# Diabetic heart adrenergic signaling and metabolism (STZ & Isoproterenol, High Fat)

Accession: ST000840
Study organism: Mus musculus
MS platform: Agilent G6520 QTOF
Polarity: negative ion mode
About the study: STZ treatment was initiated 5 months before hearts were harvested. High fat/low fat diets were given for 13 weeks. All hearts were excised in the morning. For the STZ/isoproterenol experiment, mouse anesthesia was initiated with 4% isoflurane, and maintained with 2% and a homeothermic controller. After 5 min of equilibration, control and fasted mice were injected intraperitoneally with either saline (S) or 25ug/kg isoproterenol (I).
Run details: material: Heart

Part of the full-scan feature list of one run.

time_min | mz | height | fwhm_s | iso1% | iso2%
7.56 | 316.881 | 8.9e2 | 63 | - | -
7.56 | 249.037 | 8.2e2 | 32 | - | -
7.58 | 160.842 | 7.4e2 | 78 | - | -
7.58 | 227.199 | 6.7e2 | 6 | - | -
7.58 | 636.208 | 5.8e2 | 23 | - | -
7.58 | 215.091 | 5.7e2 | 9 | - | -
7.60 | 422.233 | 9.4e2 | 17 | - | -
7.63 | 392.291 | 1.1e3 | 67 | - | -
7.63 | 291.096 | 6.7e2 | 20 | - | -
7.65 | 136.933 | 1.2e3 | 15 | - | -
7.65 | 256.192 | 1.1e3 | 10 | - | -
7.65 | 877.946 | 6.4e2 | 54 | - | -
7.65 | 98.953 | 5.8e2 | 36 | - | -
7.66 | 270.173 | 1.1e3 | 11 | - | -
7.66 | 196.907 | 7.1e2 | 47 | - | -
7.68 | 465.139 | 1.1e3 | 5 | - | -
7.68 | 177.041 | 8.5e2 | 11 | - | -
7.68 | 325.025 | 8.3e2 | 9 | - | -
7.68 | 332.273 | 7.5e2 | 20 | - | -
7.68 | 280.989 | 5.7e2 | 7 | - | -
7.70 | 227.201 | 5.8e2 | 11 | - | -
7.71 | 422.229 | 9.9e2 | 27 | - | -
7.73 | 289.058 | 1.2e3 | 8 | - | -
7.73 | 281.251 | 5.8e2 | 5 | - | -
7.75 | 430.978 | 7.0e2 | 25 | - | -
7.75 | 173.959 | 5.8e2 | 24 | - | -
7.76 | 212.082 | 6.4e2 | 29 | - | -
7.76 | 828.989 | 6.4e2 | 116 | - | -
7.76 | 209.070 | 5.6e2 | 28 | - | -
7.78 | 699.494 | 9.9e2 | 21 | - | -
7.78 | 938.993 | 8.9e2 | 103 | - | -
7.78 | 674.484 | 6.4e2 | 38 | - | -
7.80 | 280.986 | 6.4e2 | 41 | - | -
7.81 | 257.925 | 8.5e2 | 42 | - | -
7.83 | 406.158 | 1.1e3 | 51 | - | -
7.83 | 312.908 | 8.0e2 | 15 | - | -
7.85 | 284.268 | 8.6e2 | 40 | - | -
7.85 | 263.005 | 5.9e2 | 10 | - | -
7.86 | 271.099 | 1.3e3 | 6 | - | -
7.86 | 256.236 | 8.2e2 | 27 | - | -
7.86 | 330.972 | 7.3e2 | 14 | - | -
7.86 | 345.090 | 6.7e2 | 16 | - | -
7.88 | 176.898 | 1.0e3 | 19 | - | -
7.90 | 136.936 | 1.0e3 | 18 | - | -
7.90 | 177.043 | 9.5e2 | 51 | - | -
7.91 | 230.986 | 8.0e2 | 77 | - | -
7.91 | 171.136 | 6.3e2 | 25 | - | -
7.93 | 227.201 | 9.1e2 | 6 | - | -
7.93 | 332.271 | 6.4e2 | 36 | - | -
7.96 | 265.148 | 9.0e2 | 45 | - | -
7.96 | 274.052 | 8.0e2 | 41 | - | -
7.96 | 130.994 | 6.7e2 | 45 | - | -
7.96 | 195.910 | 6.5e2 | 11 | - | -
8.00 | 157.123 | 7.9e2 | 22 | - | -
8.00 | 258.172 | 6.8e2 | 8 | - | -
8.01 | 300.140 | 9.3e2 | 8 | - | -
8.01 | 199.804 | 5.6e2 | 5 | - | -
8.03 | 330.920 | 8.0e2 | 53 | - | -
8.03 | 691.976 | 7.9e2 | 96 | - | -
8.03 | 245.104 | 6.8e2 | 9 | - | -
8.03 | 132.902 | 6.0e2 | 15 | - | -
8.05 | 275.108 | 1.0e3 | 19 | - | -
8.05 | 280.146 | 8.9e2 | 7 | - | -
8.06 | 265.152 | 7.9e2 | 16 | - | -
8.06 | 465.138 | 6.5e2 | 9 | - | -
8.08 | 330.979 | 5.8e2 | 9 | - | -
8.10 | 1010.004 | 7.8e2 | 105 | - | -
8.10 | 613.901 | 7.1e2 | 30 | - | -
8.11 | 325.030 | 1.0e3 | 24 | - | -
8.13 | 389.311 | 7.2e2 | 60 | - | -
8.13 | 198.893 | 6.1e2 | 6 | - | -
8.14 | 635.207 | 9.5e2 | 9 | - | -
8.14 | 345.093 | 7.8e2 | 8 | - | -
8.14 | 430.977 | 7.3e2 | 26 | - | -
8.16 | 176.897 | 1.3e3 | 23 | - | -
8.16 | 289.061 | 1.2e3 | 24 | - | -
8.16 | 249.037 | 8.5e2 | 15 | - | -
8.18 | 280.985 | 7.6e2 | 46 | - | -
8.18 | 199.803 | 5.7e2 | 12 | - | -
8.19 | 157.121 | 6.9e2 | 15 | - | -
8.21 | 176.900 | 1.1e3 | 10 | - | -
8.21 | 281.248 | 7.5e2 | 32 | - | -
8.24 | 325.026 | 9.5e2 | 22 | - | -
8.24 | 233.926 | 5.7e2 | 26 | - | -
8.26 | 146.028 | 1.0e3 | 21 | - | -
8.26 | 177.041 | 1.0e3 | 25 | - | -
8.26 | 330.980 | 6.4e2 | 13 | - | -
8.26 | 234.997 | 6.1e2 | 24 | - | -
8.28 | 233.002 | 1.3e3 | 11 | - | -
8.28 | 422.233 | 1.0e3 | 30 | - | -
8.28 | 257.926 | 8.7e2 | 39 | - | -
8.28 | 193.055 | 7.2e2 | 47 | - | -
8.28 | 380.977 | 6.2e2 | 31 | - | -
8.29 | 138.942 | 5.8e2 | 21 | - | -
8.33 | 637.210 | 7.3e2 | 43 | - | -
8.33 | 636.210 | 5.9e2 | 32 | - | -
8.34 | 981.279 | 6.2e2 | 7 | - | -
8.34 | 281.251 | 6.0e2 | 8 | - | -
8.36 | 465.137 | 7.5e2 | 23 | - | -
8.38 | 265.146 | 7.4e2 | 17 | - | -
8.41 | 271.100 | 1.2e3 | 67 | - | -
8.43 | 272.884 | 8.5e2 | 39 | - | -
8.44 | 196.903 | 7.5e2 | 24 | - | -
8.48 | 289.062 | 1.2e3 | 25 | - | -
8.48 | 284.268 | 6.5e2 | 39 | - | -
8.49 | 230.984 | 7.4e2 | 10 | - | -
8.49 | 617.450 | 6.6e2 | 11 | - | -
8.51 | 392.291 | 8.2e2 | 30 | - | -
8.53 | 673.481 | 1.2e3 | 84 | - | -
8.53 | 275.109 | 8.3e2 | 12 | - | -
8.53 | 938.990 | 8.0e2 | 26 | - | -
8.53 | 180.992 | 7.5e2 | 34 | - | -
8.53 | 176.906 | 6.9e2 | 8 | - | -
8.53 | 157.124 | 6.2e2 | 24 | - | -
8.56 | 177.041 | 9.9e2 | 42 | - | -
8.58 | 209.072 | 5.7e2 | 17 | - | -
8.59 | 152.938 | 7.3e2 | 24 | - | -
8.59 | 444.134 | 6.1e2 | 30 | - | -
8.61 | 196.906 | 8.6e2 | 20 | - | -
8.64 | 991.953 | 1.0e3 | 118 | - | -
8.66 | 572.496 | 6.4e2 | 14 | - | -
8.68 | 249.037 | 8.5e2 | 22 | - | -
8.68 | 674.484 | 5.7e2 | 66 | - | -
8.69 | 256.155 | 8.2e2 | 19 | - | -
8.69 | 256.237 | 8.1e2 | 31 | - | -
8.71 | 256.854 | 7.9e2 | 12 | - | -
8.71 | 392.290 | 7.1e2 | 7 | - | -
8.71 | 130.992 | 6.5e2 | 29 | - | -
8.73 | 289.059 | 1.1e3 | 12 | - | -
8.73 | 176.898 | 8.0e2 | 8 | - | -
8.73 | 1009.998 | 7.4e2 | 17 | - | -
8.74 | 210.932 | 6.6e2 | 37 | - | -
8.77 | 711.940 | 8.9e2 | 81 | - | -
8.77 | 938.995 | 8.2e2 | 52 | - | -
8.77 | 330.977 | 8.1e2 | 18 | - | -
8.77 | 406.156 | 7.0e2 | 9 | - | -
8.77 | 174.063 | 6.5e2 | 11 | - | -
8.79 | 430.973 | 6.1e2 | 15 | - | -
8.79 | 422.228 | 5.6e2 | 17 | - | -
8.81 | 193.054 | 1.1e3 | 19 | - | -
8.81 | 199.805 | 6.7e2 | 47 | - | -
8.81 | 380.978 | 6.6e2 | 7 | - | -
8.82 | 325.029 | 1.1e3 | 41 | - | -
8.82 | 275.109 | 1.1e3 | 10 | - | -
8.82 | 286.907 | 8.8e2 | 35 | - | -
8.82 | 152.941 | 6.3e2 | 13 | - | -
8.84 | 157.121 | 8.6e2 | 20 | - | -
8.84 | 150.886 | 6.6e2 | 14 | - | -
8.84 | 258.848 | 6.0e2 | 20 | - | -
8.86 | 238.886 | 6.8e2 | 20 | - | -
8.86 | 710.946 | 6.7e2 | 14 | - | -
8.87 | 603.958 | 5.7e2 | 34 | - | -
8.89 | 284.265 | 6.2e2 | 36 | - | -
8.92 | 406.160 | 9.4e2 | 50 | - | -
8.92 | 261.059 | 6.0e2 | 5 | - | -
8.94 | 256.855 | 9.6e2 | 12 | - | -
8.94 | 691.976 | 6.7e2 | 79 | - | -
8.96 | 136.934 | 1.1e3 | 57 | - | -
8.96 | 152.941 | 7.1e2 | 16 | - | -
8.97 | 174.059 | 8.9e2 | 80 | - | -
8.99 | 1010.004 | 7.5e2 | 220 | - | -
8.99 | 171.138 | 7.3e2 | 56 | - | -
8.99 | 392.294 | 6.6e2 | 7 | - | -
8.99 | 599.235 | 6.5e2 | 80 | - | -
9.01 | 367.244 | 8.8e2 | 115 | - | -
9.01 | 274.053 | 8.7e2 | 31 | - | -
9.01 | 249.034 | 8.4e2 | 12 | - | -
9.01 | 636.212 | 7.7e2 | 62 | - | -
9.01 | 465.145 | 5.9e2 | 7 | - | -
9.02 | 325.031 | 1.2e3 | 7 | - | -
9.02 | 573.496 | 7.3e2 | 36 | - | -
9.04 | 235.000 | 7.3e2 | 50 | - | -
9.06 | 193.057 | 6.8e2 | 15 | - | -
9.06 | 111.001 | 6.1e2 | 40 | - | -
9.07 | 958.236 | 1.0e3 | 12 | - | -
9.09 | 198.956 | 9.9e2 | 115 | - | -
9.09 | 208.073 | 9.4e2 | 9 | - | -
9.09 | 130.994 | 7.0e2 | 62 | - | -
9.11 | 272.884 | 6.1e2 | 22 | - | -
9.12 | 1017.962 | 1.1e3 | 310 | - | -
9.12 | 327.027 | 5.6e2 | 17 | - | -
9.14 | 136.935 | 8.8e2 | 14 | - | -
9.14 | 392.292 | 5.9e2 | 25 | - | -
9.16 | 331.268 | 1.3e3 | 49 | - | -
9.16 | 289.062 | 9.7e2 | 56 | - | -
9.16 | 444.130 | 6.5e2 | 15 | - | -
9.16 | 174.956 | 6.2e2 | 4 | - | -
9.17 | 138.942 | 8.3e2 | 39 | - | -
9.17 | 465.131 | 7.2e2 | 5 | - | -
9.17 | 195.905 | 7.1e2 | 16 | - | -
9.19 | 367.244 | 6.1e2 | 12 | - | -
9.19 | 306.853 | 5.9e2 | 9 | - | -
9.22 | 230.988 | 6.0e2 | 20 | - | -
9.24 | 249.039 | 1.1e3 | 21 | - | -
9.26 | 444.135 | 7.8e2 | 39 | - | -
9.26 | 152.939 | 7.2e2 | 20 | - | -
9.26 | 465.143 | 5.7e2 | 10 | - | -
9.29 | 116.073 | 6.0e2 | 53 | - | -
9.37 | 196.906 | 6.5e2 | 31 | - | -
9.37 | 182.924 | 5.9e2 | 21 | - | -
